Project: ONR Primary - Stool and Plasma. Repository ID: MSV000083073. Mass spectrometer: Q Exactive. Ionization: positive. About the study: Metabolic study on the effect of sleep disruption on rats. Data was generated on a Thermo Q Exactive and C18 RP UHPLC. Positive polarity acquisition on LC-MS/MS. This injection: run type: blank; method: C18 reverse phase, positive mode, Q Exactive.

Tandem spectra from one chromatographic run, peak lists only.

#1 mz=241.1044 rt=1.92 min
241.104	100
201.021	10
223.094	10
208.049	7
219.031	5
116.963	4
91.897	3
230.815	3
66.992	3

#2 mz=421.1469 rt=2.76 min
421.146	100
290.161	11
65.914	3
55.008	3
53.935	3

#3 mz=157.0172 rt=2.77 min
56.966	100
125.003	42
115.964	24
106.992	16
157.017	15
97.008	15
133.974	9
129.070	7
74.938	5
95.050	5

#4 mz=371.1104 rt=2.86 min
371.110	100
184.658	6
238.769	6
356.564	6
279.497	5
64.533	5
54.387	4

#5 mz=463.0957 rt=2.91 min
325.059	100
343.070	67
235.012	50
463.100	46
237.027	38
219.017	37
217.002	30
267.054	29
107.050	28
158.996	22
140.986	14
249.043	14
186.992	13
161.012	11
195.027	9
325.023	9
177.007	9
128.986	8
98.976	8
110.975	8
56.965	7
401.122	7

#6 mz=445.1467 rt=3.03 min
445.147	100
250.081	20
189.052	12
281.099	2
271.143	2
285.978	2
72.877	1
55.982	1

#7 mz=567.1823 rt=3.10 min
151.039	100
567.181	14
175.037	13

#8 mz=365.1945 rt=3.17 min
365.194	100
291.159	15
227.142	9
137.060	5

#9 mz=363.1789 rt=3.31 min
363.178	100
257.153	14
345.170	12
317.175	7
285.147	6
281.153	5
175.074	5
120.934	5
107.049	4

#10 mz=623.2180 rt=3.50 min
205.047	100
311.092	23
107.049	21
318.203	8
507.604	8
219.766	6
131.833	6
55.987	6

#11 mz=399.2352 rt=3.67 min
399.236	100
204.040	5
218.056	4
137.059	4
267.122	4
147.044	4
201.052	3
294.709	3
350.313	3
289.764	3
167.982	3
354.949	3
270.253	3

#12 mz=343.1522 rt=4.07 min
343.151	100
239.106	18
240.110	12
297.148	9
147.044	8
137.060	8
109.102	7
67.055	7
161.059	6
71.050	6
95.086	6
83.086	6
123.080	6
340.704	5
131.086	5

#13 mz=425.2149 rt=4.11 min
209.079	100
335.218	53
203.052	32
215.092	28
407.302	25
223.792	24
118.938	22
83.086	20

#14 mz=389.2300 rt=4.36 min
389.230	100
371.183	6
331.150	4
121.029	2
151.039	2
227.071	2
235.094	2
294.677	2
137.059	2
181.050	2
274.155	1
120.104	1
98.025	1

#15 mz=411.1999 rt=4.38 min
411.194	100
371.184	10
369.196	9
269.080	9
387.208	7
269.107	6
257.072	4
390.339	4
81.071	4
105.071	4
157.100	4
66.002	3

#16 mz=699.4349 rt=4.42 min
369.195	100
387.205	57
269.106	21
351.184	18
229.074	9
333.173	9
370.198	9
287.117	8
410.221	6
247.085	5
388.208	5

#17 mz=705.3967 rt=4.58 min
373.198	100
355.188	61
337.176	29
374.201	11
356.191	7

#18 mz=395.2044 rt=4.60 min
353.172	100
354.175	66
355.185	15
337.175	5

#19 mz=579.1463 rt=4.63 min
105.034	100
179.032	51
317.063	24
579.148	17
109.029	10
135.042	10
241.084	8
131.049	6

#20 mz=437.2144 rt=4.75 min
437.211	100
109.102	14
81.071	9
213.092	7
97.102	7
91.055	6
226.793	6
328.350	6
95.050	6
209.079	6
95.056	5
59.084	5

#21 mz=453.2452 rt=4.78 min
453.245	100
225.110	23
281.136	11
195.098	8
109.101	8
107.086	7
211.094	6
398.691	6
219.905	6
90.969	6

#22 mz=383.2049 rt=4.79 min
109.102	100
343.187	80
223.094	56
95.086	51
195.100	49
121.102	41
67.055	38
309.074	36
121.029	36
105.047	34
131.086	32
87.930	29

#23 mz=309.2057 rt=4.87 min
147.044	100
309.203	74
291.195	69
81.071	33
273.185	24
67.055	23
125.096	22
95.086	20
93.070	20
71.086	18
121.101	17
193.122	16
123.081	16
99.081	16
99.044	15
105.070	15
91.055	15
139.076	14
107.086	13
83.086	13
85.065	13
133.101	13

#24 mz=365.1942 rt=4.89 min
365.193	100
153.052	14
347.183	13
109.026	9
107.086	8
123.005	8
95.086	7
319.187	7
145.102	6
67.055	6
193.084	6
323.152	6
121.101	6
81.070	6
147.081	6
99.081	6
148.809	5
213.130	5
147.004	5
221.114	5
113.029	5
311.843	5

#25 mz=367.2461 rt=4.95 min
367.246	100
335.091	67
289.086	13
336.095	12
307.096	10
261.090	9
199.148	9
317.080	7
245.153	6
278.094	6
349.198	5
247.075	5
143.086	4
308.102	4
293.080	4
292.073	3
306.089	3
275.200	3
107.086	3
55.019	3
246.067	3
264.079	3

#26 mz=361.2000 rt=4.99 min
361.199	100
137.060	13
315.194	10
225.089	8
283.097	8
167.070	8
95.086	6
97.065	6
186.239	6
109.102	5
93.070	5
110.861	5
54.023	4
56.001	4

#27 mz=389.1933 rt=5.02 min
389.191	100
105.034	13
227.070	13
137.060	11
285.185	11
349.166	11
151.039	10
85.921	9
89.934	8
56.966	8
81.034	8

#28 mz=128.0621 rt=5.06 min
128.062	100
69.034	6
81.070	5
109.101	4
122.019	4
85.007	4
55.055	3
109.028	3
57.034	3
69.071	3
59.050	2
67.055	2

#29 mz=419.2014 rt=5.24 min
391.179	100
373.167	18
414.196	11
392.182	9
409.190	6
396.183	6

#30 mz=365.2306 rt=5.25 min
365.231	100
57.071	7
85.065	7
211.094	6
123.005	6
347.187	5
107.086	5
193.084	5
95.086	4
109.102	4
99.081	4
93.071	3
91.055	3
291.194	3
347.222	3
329.211	3
71.086	3
79.055	3
133.102	3
137.096	3
121.101	3
193.124	3

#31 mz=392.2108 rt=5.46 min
369.195	100
351.184	95
229.075	84
247.085	57
231.091	50
213.080	47
333.173	37
243.090	33
261.100	21
392.211	17
241.075	14
259.085	13
56.966	13
352.189	11
370.201	10
351.144	9
387.205	8
267.099	8
318.121	6
105.034	6
149.024	6
129.937	5

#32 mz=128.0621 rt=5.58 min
128.062	100
57.071	5
71.050	5
67.055	4
86.956	3
81.070	3
86.965	2
83.086	2
85.008	2
69.034	2
109.028	2
55.055	2
109.101	2
69.071	2
103.973	2
97.972	1

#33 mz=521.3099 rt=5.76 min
521.309	100
333.202	12
109.101	10
67.055	7
211.093	7
275.199	5
209.078	5
81.071	5
125.097	5
210.899	5
216.753	5
234.093	5
121.969	5
137.097	5
71.099	4
60.996	4
79.055	4
55.895	4

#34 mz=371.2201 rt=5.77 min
371.219	100
331.189	11
81.070	9
109.101	8
67.055	8
95.086	7
105.034	6
79.055	6
170.901	5
139.112	5
55.055	5
91.055	5
145.103	5
140.827	5
140.982	5
54.894	4
53.046	3

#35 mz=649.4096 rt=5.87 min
333.203	100
321.182	46
339.192	31
325.308	6
334.206	6
561.101	6
521.529	6
230.221	6
254.096	5
171.118	5

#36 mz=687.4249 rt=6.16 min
339.193	100
371.219	12
340.196	11
389.229	5

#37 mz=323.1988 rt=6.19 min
323.195	100
95.086	21
93.070	18
305.247	18
71.086	17
109.102	17
81.070	17
67.055	16
69.071	15
107.086	12
133.101	11
105.070	10
57.071	10
83.086	9
97.065	9
305.213	9
55.055	9
277.176	8
119.086	8
97.102	7
179.144	7
249.952	7

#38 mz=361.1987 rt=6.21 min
361.197	100
315.193	70
321.147	19
263.106	16
95.086	12
156.890	12
134.105	12
106.058	12
60.927	11
80.896	11
88.075	11
51.903	10

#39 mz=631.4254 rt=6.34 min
335.189	100
317.178	37
353.200	26
336.192	8
358.205	6

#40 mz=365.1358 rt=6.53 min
365.137	100
333.204	24
325.210	7
131.085	5
109.102	5
117.967	4

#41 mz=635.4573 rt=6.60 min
337.204	100
319.194	47
355.216	18
338.207	11
575.522	8
399.097	7
589.959	6
117.869	6
130.955	6
109.102	5

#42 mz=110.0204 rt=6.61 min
87.005	100
67.055	45
96.010	15
81.070	15
97.010	6
55.055	6
69.071	6
88.005	5
79.055	5
68.058	4
72.938	4

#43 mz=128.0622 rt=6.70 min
128.062	100
85.007	12
55.055	8
109.101	6
59.931	6
118.968	5
94.013	4
87.040	4

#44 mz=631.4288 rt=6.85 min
353.200	100
335.189	33
371.210	22
354.202	11
631.424	8
376.218	7

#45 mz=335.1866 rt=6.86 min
335.186	100
56.966	17
121.101	17
323.189	15
269.105	14
253.110	13
109.101	13
271.207	12
317.210	11
81.071	10
289.213	10
131.085	10
159.116	10
79.055	9
101.066	9
109.901	8
71.086	8
71.050	8
93.070	8

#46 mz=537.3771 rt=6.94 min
537.379	100
97.102	12
109.102	11
95.086	8
189.111	8
81.071	7
67.055	7
321.238	7
160.882	7

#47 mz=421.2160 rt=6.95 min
393.195	100
375.184	16
416.211	14
394.199	9
398.200	5
411.205	5

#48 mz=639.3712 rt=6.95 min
393.195	100
357.173	54
375.185	25
341.207	20
342.209	16
394.198	12
339.162	7
343.214	6
173.133	6
411.206	5
358.178	4

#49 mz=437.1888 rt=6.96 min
414.172	100
307.114	34
415.176	16
396.161	9
325.125	9
305.098	9
437.190	9
432.182	8
391.157	7
308.117	5
309.131	4
266.075	4

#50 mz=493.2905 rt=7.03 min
493.292	100
323.198	41
462.041	6
210.790	6
81.071	5
201.761	5
166.852	5
193.083	5
90.050	5

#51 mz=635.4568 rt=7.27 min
355.216	100
337.204	60
231.091	29
213.080	24
373.226	22
229.075	9
431.023	9
247.755	7
451.550	7
124.140	7

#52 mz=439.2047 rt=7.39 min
416.188	100
417.192	15
307.114	14
398.176	8
439.203	7
434.200	6
319.193	6
337.202	5
109.101	5
327.143	5
95.086	5
375.160	5

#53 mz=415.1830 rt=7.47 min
347.196	100
90.977	13
348.199	11
119.086	4

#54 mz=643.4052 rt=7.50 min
395.210	100
359.189	48
377.200	44
396.213	9
418.226	8
360.193	7
341.181	6
382.209	5

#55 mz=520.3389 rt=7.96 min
479.312	100
480.315	22
325.214	12
176.933	6
390.480	6
224.967	5
99.869	5
64.987	4
114.032	4

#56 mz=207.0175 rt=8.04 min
115.964	100
133.975	52
184.002	16
165.991	7
165.114	7
156.991	6
116.972	6

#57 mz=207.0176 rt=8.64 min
115.964	100
133.975	49
184.002	16
165.113	8
165.991	7
156.990	7
116.972	5
124.087	4

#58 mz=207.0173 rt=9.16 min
115.964	100
133.975	46
184.001	14
165.113	9
156.990	8
116.972	6
165.991	5

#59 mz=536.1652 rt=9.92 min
299.061	100
167.055	38
91.058	20
300.062	18
415.037	11
281.049	10
359.026	9
149.044	8
520.346	7
239.093	7
236.741	6
119.892	6
71.009	6

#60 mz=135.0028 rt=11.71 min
94.065	100
90.900	92
107.086	88
114.951	84

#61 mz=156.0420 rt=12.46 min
156.042	100
113.964	79
131.974	56
72.938	52
90.948	26
74.097	16
130.063	12
115.964	11
114.965	7
108.958	7
132.959	6
74.938	4
73.938	4
126.956	3
